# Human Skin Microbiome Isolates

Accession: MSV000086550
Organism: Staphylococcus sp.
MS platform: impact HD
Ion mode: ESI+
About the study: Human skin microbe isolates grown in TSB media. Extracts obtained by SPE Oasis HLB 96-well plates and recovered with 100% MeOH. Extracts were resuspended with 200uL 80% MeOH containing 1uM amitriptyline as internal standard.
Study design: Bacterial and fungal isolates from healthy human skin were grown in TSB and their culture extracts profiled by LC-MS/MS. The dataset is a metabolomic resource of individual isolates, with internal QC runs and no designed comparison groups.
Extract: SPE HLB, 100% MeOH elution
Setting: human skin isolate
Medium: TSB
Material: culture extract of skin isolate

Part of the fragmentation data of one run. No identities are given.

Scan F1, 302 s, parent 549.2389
mass	abundance
86.0604	175
211.1243	205
229.1372	379
419.1719	260
420.1737	104
437.1815	148
457.1878	365
458.1928	108
475.1982	999
476.2029	262
477.2027	130
493.2072	245
547.2153	214
547.3562	601

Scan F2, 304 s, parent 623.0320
mass	abundance
289.9297	83
331.9429	142
351.9507	103
393.9629	242
413.9701	148
415.9659	138
455.9823	201
457.9781	80
475.9894	236
477.9853	383
540.0035	999
541.0056	96
558.0144	315
623.0313	869

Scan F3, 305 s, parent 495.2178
mass	abundance
105.0012	674
106.0058	73
154.9888	22
196.0672	25
211.0586	162
212.0631	52
373.1753	42
374.1819	49
439.1529	160
440.1542	71
475.1975	32
478.2126	54
479.2159	31
495.2159	999

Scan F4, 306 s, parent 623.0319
mass	abundance
289.9301	73
331.9433	131
351.9508	97
393.9631	230
413.9697	153
415.9652	131
455.9820	214
457.9778	63
475.9896	220
477.9853	373
540.0037	999
541.0071	94
558.0159	322
623.0316	897

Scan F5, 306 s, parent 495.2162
mass	abundance
105.0008	692
106.0056	65
129.0716	28
211.0591	116
212.0640	38
373.1722	54
419.1727	30
422.1476	34
439.1486	160
440.1556	84
475.1977	61
478.2117	60
479.2135	27
495.2165	999

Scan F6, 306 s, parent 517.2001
mass	abundance
70.0281	64
86.0258	49
120.0513	43
155.0555	42
189.0618	53
254.1410	41
333.0656	40
515.3720	135
517.1995	999

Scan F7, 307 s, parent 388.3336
mass	abundance
110.0384	31
130.9724	44
148.9857	44
255.2156	360
256.2206	82
269.2332	999
270.2359	191
299.1491	47
388.3305	57

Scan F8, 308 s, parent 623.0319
mass	abundance
289.9291	76
331.9423	125
351.9510	94
393.9633	242
413.9695	143
415.9652	133
455.9826	178
457.9789	65
475.9888	207
477.9851	391
540.0031	999
541.0061	103
558.0148	311
623.0312	854

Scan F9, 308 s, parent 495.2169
mass	abundance
105.0015	614
110.0379	40
129.0721	76
148.9864	45
211.0599	154
285.0970	41
327.2769	59
401.1569	55
439.1537	215
440.1541	42
478.2107	68
479.2079	43
493.3125	89
495.2146	999

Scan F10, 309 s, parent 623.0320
mass	abundance
289.9301	70
331.9431	137
351.9514	94
393.9631	250
413.9695	150
415.9662	158
455.9824	196
457.9787	68
475.9890	228
477.9849	409
540.0034	999
541.0063	109
558.0151	346
623.0317	919

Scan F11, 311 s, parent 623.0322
mass	abundance
289.9291	75
331.9430	133
351.9497	81
393.9631	248
413.9704	136
415.9660	141
455.9826	200
457.9793	66
475.9891	249
477.9850	375
540.0032	999
541.0052	89
558.0150	327
623.0317	881

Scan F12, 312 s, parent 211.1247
mass	abundance
70.0266	861
72.0061	171
86.0609	558
98.0267	719
111.9955	86
114.0612	381
138.1009	857
148.9848	105
153.0405	102
154.0482	999
155.1266	152
183.1255	226
194.0971	90
211.1236	792

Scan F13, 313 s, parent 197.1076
mass	abundance
70.0265	401
72.0418	156
91.0216	76
98.0265	579
99.0311	66
100.0417	86
124.0826	429
141.1111	119
152.0819	76
153.0401	124
154.0474	999
169.1097	346
180.0772	78
197.1061	266

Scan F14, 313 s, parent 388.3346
mass	abundance
88.0401	57
114.0601	93
132.0735	757
133.0757	62
150.0865	71
283.2499	999
284.2523	304
388.3341	166

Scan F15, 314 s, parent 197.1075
mass	abundance
70.0262	561
72.0426	229
98.0258	347
100.0422	93
124.0824	460
136.0724	61
137.0425	163
141.1104	215
153.0403	221
154.0477	999
155.0469	66
169.1097	327
170.1141	68
197.1068	449

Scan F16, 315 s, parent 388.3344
mass	abundance
85.0664	35
88.0402	60
130.9748	31
132.0731	660
133.0765	82
150.0851	101
283.2490	999
284.2513	247
388.3340	130

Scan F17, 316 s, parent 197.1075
mass	abundance
70.0266	644
72.0420	175
98.0266	804
100.0418	141
124.0827	631
126.0492	83
141.1104	150
153.0399	222
154.0481	999
155.0529	164
169.1084	306
180.0790	103
195.0926	97
197.1072	591

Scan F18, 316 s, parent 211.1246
mass	abundance
70.0270	473
72.0054	71
72.0416	74
86.0609	203
98.0259	620
111.9943	80
114.0613	312
138.1004	538
153.0424	110
154.0483	999
155.1292	187
167.0348	79
183.1277	273
211.1243	593

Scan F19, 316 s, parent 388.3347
mass	abundance
70.0263	40
84.0470	34
88.0421	39
114.0603	115
130.9731	32
132.0730	770
133.0757	95
150.0871	52
223.0438	54
225.0231	91
283.2490	999
284.2514	284
299.0474	63
388.3297	152

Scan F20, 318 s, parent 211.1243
mass	abundance
70.0269	543
72.0059	113
86.0607	326
98.0268	710
114.0607	320
138.1006	602
140.1175	99
148.9843	95
153.0425	91
154.0477	999
155.1280	145
183.1251	366
194.0952	98
211.1237	672

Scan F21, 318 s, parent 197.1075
mass	abundance
70.0263	352
72.0433	278
98.0259	439
100.0423	145
111.9945	76
124.0828	399
126.0481	43
137.0464	39
141.1132	101
153.0400	133
154.0478	999
155.0544	94
169.1100	381
197.1072	385

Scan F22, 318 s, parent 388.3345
mass	abundance
132.0735	236
149.0163	99
167.0308	110
207.0123	221
223.0452	285
225.0241	999
226.0250	126
227.0032	97
227.0277	87
281.0349	125
283.0144	93
283.2497	552
284.2505	79
299.0493	321

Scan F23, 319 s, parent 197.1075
mass	abundance
70.0268	478
72.0424	166
98.0268	724
100.0425	162
111.9952	53
124.0812	451
141.1122	182
149.0813	73
152.0825	54
153.0404	270
154.0477	999
155.0526	83
169.1095	437
197.1075	474

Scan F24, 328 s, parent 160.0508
mass	abundance
92.9838	44
103.0210	56
115.0242	140
116.0320	58
117.0256	139
130.0366	999
132.0537	55
143.0463	103
160.0501	274

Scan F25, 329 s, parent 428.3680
mass	abundance
83.0503	35
99.0110	32
309.2664	999
310.2701	200
311.2768	34
428.3647	67

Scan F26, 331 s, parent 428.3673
mass	abundance
70.0263	40
72.9900	41
121.0727	45
123.0848	31
247.2282	39
309.2662	999
310.2714	362
311.2784	43
312.2892	36
324.3185	40
428.3685	71

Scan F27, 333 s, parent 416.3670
mass	abundance
283.2498	826
284.2539	231
297.2660	999
298.2690	225
416.3681	95

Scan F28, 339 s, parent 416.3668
mass	abundance
88.0399	55
114.0605	85
132.0732	759
133.0764	77
150.0872	69
283.2498	167
284.2562	31
297.2650	33
311.2819	999
312.2864	345
313.2871	42
416.3664	236

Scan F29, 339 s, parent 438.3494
mass	abundance
132.0735	649
133.0772	104
136.0462	24
183.1272	77
229.1376	100
309.2662	40
323.2780	28
395.1594	38
438.3487	999

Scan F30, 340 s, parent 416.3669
mass	abundance
88.0405	49
114.0609	105
132.0735	835
133.0771	70
150.0863	74
251.0300	66
311.2826	999
312.2865	276
416.3653	187

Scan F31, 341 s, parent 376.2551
mass	abundance
86.0244	131
117.0397	263
118.0423	31
119.0555	462
120.0581	87
129.0409	33
131.0565	191
145.0743	999
146.0780	190
157.0750	42
159.0920	347
160.0978	38
185.1097	67
376.2560	61

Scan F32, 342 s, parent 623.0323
mass	abundance
289.9295	54
331.9433	102
351.9494	77
353.9448	49
393.9629	221
413.9702	131
415.9665	132
455.9817	182
475.9898	209
477.9850	374
540.0035	999
541.0059	86
558.0155	303
623.0318	837

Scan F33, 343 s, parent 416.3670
mass	abundance
70.0269	34
88.0399	36
114.0606	93
132.0734	754
133.0757	74
150.0856	97
251.0293	65
311.2828	999
312.2847	286
416.3653	198

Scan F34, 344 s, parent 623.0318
mass	abundance
289.9291	60
331.9431	119
351.9511	89
393.9627	238
413.9699	149
415.9648	141
455.9818	206
457.9777	65
475.9890	228
477.9850	384
540.0042	999
541.0059	91
558.0153	331
623.0316	908

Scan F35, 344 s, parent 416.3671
mass	abundance
88.0407	35
114.0608	97
132.0733	830
133.0770	77
150.0862	73
311.2821	999
312.2856	321
416.3661	222

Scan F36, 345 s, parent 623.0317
mass	abundance
289.9292	70
331.9425	109
351.9506	88
393.9631	209
413.9718	126
415.9642	143
455.9825	217
457.9788	68
475.9886	221
477.9847	375
540.0037	999
541.0048	90
558.0153	316
623.0320	895

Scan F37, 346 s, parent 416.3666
mass	abundance
88.0401	68
114.0593	102
132.0733	855
133.0760	49
150.0863	96
311.2826	999
312.2841	287
313.2860	31
416.3650	191

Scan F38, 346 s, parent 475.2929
mass	abundance
251.0307	999
252.0323	142
307.0966	801
308.1004	210
309.1019	39
311.2871	48
363.1605	585
364.1667	142
419.2292	31

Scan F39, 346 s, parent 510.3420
mass	abundance
136.0487	117
148.9864	69
155.0571	61
164.1026	57
165.1022	53
234.0513	71
244.1492	98
256.2469	111
311.2818	999
312.2866	299
337.2073	64

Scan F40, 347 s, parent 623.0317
mass	abundance
289.9301	66
331.9426	122
351.9506	85
393.9635	232
413.9699	137
415.9667	123
455.9827	196
457.9789	68
475.9897	234
477.9851	380
540.0035	999
541.0057	89
558.0153	313
623.0317	869

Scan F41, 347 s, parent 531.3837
mass	abundance
251.0292	52
283.2473	36
307.0973	50
363.1620	137
419.2228	29
531.3843	999

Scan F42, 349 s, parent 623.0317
mass	abundance
289.9294	79
331.9441	119
351.9496	111
393.9632	193
413.9699	130
415.9651	134
455.9834	199
457.9791	65
475.9897	213
477.9854	356
540.0037	999
541.0066	86
558.0149	337
623.0322	905

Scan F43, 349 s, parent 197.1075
mass	abundance
70.0258	388
72.0427	214
98.0261	647
99.0302	62
100.0429	162
124.0830	362
137.0441	127
141.1105	97
153.0404	97
154.0481	999
155.0507	80
169.1084	372
180.0834	61
197.1081	366

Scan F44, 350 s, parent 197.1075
mass	abundance
70.0261	436
72.0424	273
97.0062	74
98.0259	762
111.9937	83
124.0815	765
137.0432	94
141.1120	89
153.0399	362
154.0472	999
169.1087	391
180.0776	95
195.0928	84
197.1083	452

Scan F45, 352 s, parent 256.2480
mass	abundance
70.0264	20
88.0410	131
102.0576	97
130.0940	33
158.1283	27
197.1084	26
200.1771	29
256.2473	999

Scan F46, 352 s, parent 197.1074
mass	abundance
70.0273	419
72.0424	281
91.0206	76
98.0267	487
100.0428	130
124.0832	712
135.0618	59
141.1123	217
153.0388	88
154.0481	999
155.0527	86
169.1097	321
180.0775	85
197.1082	282

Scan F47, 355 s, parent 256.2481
mass	abundance
88.0400	114
102.0589	120
116.0744	44
158.1302	30
256.2485	999

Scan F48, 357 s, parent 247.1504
mass	abundance
70.0259	76
98.0270	107
107.0286	144
119.0427	54
120.0500	492
124.0571	999
125.0622	99
148.0615	211
153.0394	54
154.0466	294
165.0904	104
217.1123	63
245.1145	73

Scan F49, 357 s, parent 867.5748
mass	abundance
141.9990	195
151.0596	196
168.0414	999
184.0144	401
193.0754	319
206.0013	115
248.0162	184
249.0468	469
266.0282	360
273.0501	150
284.0396	366
291.0598	523
309.0715	468
327.0823	646

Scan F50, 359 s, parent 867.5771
mass	abundance
141.9999	182
151.0607	155
168.0423	999
184.0140	401
193.0751	325
231.0350	102
248.0168	271
249.0475	281
266.0263	196
273.0473	131
284.0385	270
291.0599	561
309.0732	486
327.0849	478

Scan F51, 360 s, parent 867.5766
mass	abundance
126.0266	128
141.9989	271
166.0019	157
168.0416	999
184.0147	348
193.0770	228
248.0174	236
249.0475	325
266.0280	327
273.0478	175
284.0394	440
291.0609	617
309.0720	500
327.0827	407

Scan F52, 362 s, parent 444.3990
mass	abundance
311.2823	999
312.2864	283
313.2916	31
325.2991	106
444.3995	65

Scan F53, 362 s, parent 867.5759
mass	abundance
126.0252	151
141.9999	273
166.0016	194
168.0416	999
169.0435	103
184.0137	352
193.0760	271
248.0168	253
249.0467	270
266.0246	265
284.0402	266
291.0602	625
309.0705	382
327.0837	511

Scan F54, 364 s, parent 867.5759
mass	abundance
141.9998	311
166.0014	162
168.0416	999
184.0152	401
193.0750	289
206.0017	134
248.0159	315
249.0467	218
266.0276	303
273.0514	146
284.0396	426
291.0613	645
309.0723	489
327.0844	555

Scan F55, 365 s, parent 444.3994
mass	abundance
311.2821	999
312.2861	295
325.3007	78
444.3984	101

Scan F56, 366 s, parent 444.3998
mass	abundance
130.0213	30
311.2824	999
312.2865	270
313.2906	45
325.2975	46
444.3969	110

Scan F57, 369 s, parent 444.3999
mass	abundance
311.2830	999
312.2872	305
313.2859	31
325.2989	31
444.3976	111

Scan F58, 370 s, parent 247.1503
mass	abundance
98.0274	161
103.0201	70
107.0281	150
120.0498	350
124.0580	999
148.0608	313
153.0383	73
154.0474	372
165.0889	113
189.0918	53

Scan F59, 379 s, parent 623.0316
mass	abundance
289.9312	66
331.9419	127
351.9505	87
393.9636	224
413.9698	138
415.9646	135
455.9827	199
457.9776	61
475.9889	209
477.9855	377
540.0039	999
541.0073	88
558.0149	308
623.0318	824

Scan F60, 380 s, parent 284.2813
mass	abundance
83.0491	39
88.0412	84
100.0414	24
102.0585	123
114.0592	18
116.0770	48
121.0709	16
130.0950	18
135.0897	16
144.1118	24
240.2523	16
284.2810	999
